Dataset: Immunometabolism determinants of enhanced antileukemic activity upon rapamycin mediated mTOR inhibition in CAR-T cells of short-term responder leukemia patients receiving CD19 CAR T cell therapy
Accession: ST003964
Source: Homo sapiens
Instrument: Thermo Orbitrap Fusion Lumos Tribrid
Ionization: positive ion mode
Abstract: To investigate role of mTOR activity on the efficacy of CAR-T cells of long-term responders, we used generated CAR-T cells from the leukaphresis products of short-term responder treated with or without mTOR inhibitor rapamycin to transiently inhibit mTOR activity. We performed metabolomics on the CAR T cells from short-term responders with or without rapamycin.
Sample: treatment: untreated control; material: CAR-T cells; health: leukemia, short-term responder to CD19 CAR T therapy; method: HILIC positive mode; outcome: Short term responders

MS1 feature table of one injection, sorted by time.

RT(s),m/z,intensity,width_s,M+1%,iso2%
763,236.9571,3.8e5,75,-,-
763,142.9481,9.4e5,25,-,-
763,81.0447,3.8e5,5,-,-
763,283.0191,1.9e5,8,-,-
763,422.9050,1.5e5,15,-,-
764,146.9804,1.1e6,137,-,-
764,125.1073,5.7e5,26,-,-
764,262.9070,3.4e5,19,-,-
764,452.8436,2.9e5,19,-,-
764,354.8668,2.6e5,20,-,-
764,380.8580,1.8e5,17,-,-
764,293.9454,1.2e5,22,-,-
764,346.9101,1.2e5,12,-,-
765,608.0888,1.4e6,5,20,6
765,335.0739,1.1e6,4,10,-
765,630.0705,4.7e5,4,22,-
765,204.0867,4.7e5,4,-,-
765,138.0550,3.8e5,4,-,-
765,186.0762,3.6e5,4,-,-
765,426.9914,2.8e5,5,-,-
765,357.0557,2.1e5,4,-,-
765,706.0649,2.0e5,4,-,-
765,489.1143,1.4e5,5,-,-
765,625.1150,1.2e5,4,-,-
766,96.0444,2.2e5,5,-,-
766,144.0656,1.9e5,4,-,-
767,83.0604,1.2e6,14,-,-
767,111.0553,2.0e5,52,-,-
767,72.0808,1.7e5,11,-,-
768,124.0870,4.3e5,12,9,-
768,81.0447,3.8e5,10,-,-
768,273.0372,3.5e5,6,-,-
768,313.0297,1.4e5,9,-,-
768,477.0576,1.3e5,7,-,-
768,291.9762,1.3e5,45,-,-
768,197.1009,1.2e6,6,7,-
768,295.0780,5.8e5,7,-,-
768,104.9923,4.9e5,11,-,-
768,176.1159,4.1e5,8,7,-
768,447.0675,3.0e5,4,17,-
768,158.0924,2.7e5,9,-,-
768,122.0964,2.0e5,169,-,-
768,317.0599,1.9e5,6,-,-
768,409.0198,1.5e5,6,-,-
768,506.9961,1.4e5,5,-,-
769,112.0869,2.9e5,5,-,-
769,329.0157,1.8e5,7,-,-
769,615.1541,1.4e5,4,-,-
769,148.1081,1.2e5,12,-,-
769,482.1978,1.2e5,5,-,-
770,127.0978,1.1e6,5,6,-
771,146.0925,3.1e5,12,-,-
771,344.0588,1.7e5,5,-,-
771,322.0691,1.4e5,3,-,-
771,322.0771,3.0e5,7,18,-
771,169.0948,2.3e5,5,-,-
771,174.0876,2.1e5,11,-,-
772,130.0863,6.9e5,7,8,-
772,116.0706,6.4e5,3,-,-
772,102.1277,6.1e5,7,-,-
772,84.0808,4.1e5,6,-,-
772,112.0869,2.7e5,7,-,-
772,132.0768,2.7e5,17,-,-
772,118.1227,8.7e5,5,-,-
772,70.0651,1.8e5,11,-,-
772,447.1980,1.2e5,4,-,-
773,295.0685,3.8e5,5,-,-
774,584.0886,9.8e5,5,18,5
774,277.1030,2.9e5,5,-,-
774,275.9252,2.5e5,6,-,-
774,97.0284,2.3e5,5,-,-
774,120.9661,2.2e5,6,-,-
774,278.9099,1.3e5,8,-,-
774,116.0706,7.4e5,5,6,-
774,142.9386,5.1e5,6,-,-
774,589.0440,4.8e5,5,18,-
774,156.0421,3.8e5,20,-,-
774,422.0361,3.3e5,5,-,-
774,218.9748,2.7e5,5,-,-
774,502.9862,1.7e5,5,-,-
774,430.8511,1.5e5,5,-,-
774,567.0618,1.2e5,4,-,-
774,303.0478,1.2e5,7,-,-
775,133.0972,7.7e5,10,6,-
775,426.9914,4.2e5,5,12,-
775,262.8880,1.9e5,5,-,-
775,611.0257,1.4e5,4,-,-
775,332.8751,1.3e5,6,-,-
775,373.9015,1.2e5,5,-,-
775,115.0866,2.0e5,13,-,-
777,356.0757,4.1e5,4,12,-
777,110.0713,1.9e5,48,-,-
777,444.0315,1.8e5,4,-,-
777,234.0252,1.3e5,7,-,-
778,216.0145,2.3e5,7,-,-
778,116.0706,5.3e5,6,-,-
779,139.9880,6.6e5,147,-,-
779,350.8955,1.3e5,26,-,-
780,83.0604,1.1e6,2,-,-
780,104.9923,5.0e5,11,-,-
780,340.0808,8.1e5,4,9,4
780,430.8617,4.1e5,28,-,-
780,124.0869,3.7e5,13,9,-
780,362.0628,2.4e5,5,-,-
780,249.0719,1.8e5,5,-,-
781,170.0577,2.8e5,24,-,-
781,380.8581,1.3e5,14,-,-
782,125.1074,6.0e5,15,-,-
782,291.1302,2.6e5,5,-,-
782,97.9913,2.1e5,22,-,-
782,83.0604,1.1e6,11,-,-
782,102.1277,5.7e5,14,-,-
782,104.9923,5.7e5,4,-,-
783,332.8850,4.4e5,31,-,-
783,262.9070,3.7e5,30,-,-
783,81.0447,3.3e5,22,-,-
783,164.9300,1.4e5,33,-,-
784,154.9774,4.7e5,112,-,-
784,130.1590,3.1e5,7,-,-
784,141.9834,2.6e5,148,-,-
784,452.8435,2.3e5,29,-,-
784,238.9526,1.4e5,65,-,-
784,142.9481,8.4e5,36,-,-
784,275.9345,8.2e5,82,-,-
784,125.1074,5.9e5,60,-,-
784,196.0040,3.8e5,106,-,-
785,428.0366,1.9e5,35,-,-
785,240.9251,1.8e5,30,-,-
785,241.0313,9.2e5,10,6,10
785,263.0132,2.0e5,8,-,-
787,106.0863,6.4e5,21,-,-
788,399.1445,2.7e5,17,19,-
788,102.0913,2.7e5,6,-,-
789,354.8668,3.7e5,33,-,-
790,104.9923,5.7e5,6,-,-
790,118.1226,7.7e5,12,-,-
791,130.1591,3.2e5,46,-,-
791,367.1391,1.7e5,18,-,-
791,186.0776,1.5e5,21,-,-
791,373.9116,1.3e5,26,-,-
792,427.0950,1.1e6,6,18,10
792,326.0142,3.1e5,20,-,-
792,449.0769,2.5e5,6,17,-
793,156.0768,7.7e5,45,-,-
793,236.9982,1.2e5,33,-,-
793,176.9967,1.2e5,121,-,-
794,83.0604,1.0e6,2,-,-
794,124.9998,1.2e5,21,-,-
794,185.0767,9.9e5,27,-,-
794,319.9972,1.6e5,28,-,-
795,613.1586,3.9e5,6,32,-
795,118.0862,2.4e5,7,-,-
795,83.0604,9.6e5,3,-,-
795,304.0324,3.1e5,24,-,-
796,102.1277,5.3e5,4,10,-
797,282.0415,2.8e5,29,-,-
797,252.0198,4.4e5,92,-,-
798,184.0638,1.3e5,21,-,-
798,417.9740,1.4e5,22,-,-
798,207.0587,1.3e5,19,-,-
799,228.0198,3.2e5,87,-,-
799,262.0508,2.3e5,15,-,-
799,229.0039,1.4e5,136,-,-
800,218.9844,9.8e5,149,6,-
800,106.0863,6.0e5,4,-,-
800,104.9923,6.1e5,11,-,-
800,102.0914,4.5e5,14,-,-
800,210.9931,2.3e5,127,-,-
800,256.8899,2.3e5,123,-,-
800,376.8486,1.4e5,31,-,-
802,104.9923,6.0e5,31,-,-
802,118.0863,2.6e5,40,-,-
802,297.9167,1.5e5,36,-,-
803,120.1019,4.1e5,15,-,-
803,83.0604,9.9e5,11,-,-
803,102.1277,5.5e5,4,-,-
803,102.0914,4.4e5,4,-,-
803,177.9577,3.4e5,146,-,-
804,106.0863,5.5e5,8,-,-
804,120.1020,3.7e5,19,-,-
808,436.8658,1.2e5,21,-,-
809,118.1227,5.6e5,5,-,-
809,414.8840,2.0e5,18,18,-
809,122.0812,2.0e5,66,-,-
809,266.0639,1.6e5,15,-,-
810,202.0001,2.1e5,56,-,-
810,144.0326,1.7e5,26,-,-
810,125.0251,1.5e5,23,-,-
810,222.0014,8.5e5,24,13,-
810,166.0517,6.9e5,29,-,-
810,102.0914,3.8e5,18,-,-
810,267.0478,2.2e5,20,-,-
810,281.9391,1.8e5,27,-,-
810,379.9159,1.5e5,20,-,-
810,123.0404,1.3e5,24,-,-
811,259.9574,3.8e5,19,17,-
811,202.0561,3.4e5,25,-,-
811,357.9340,1.8e5,17,-,-
811,275.0249,1.3e5,27,-,-
811,185.0463,1.3e5,22,-,-
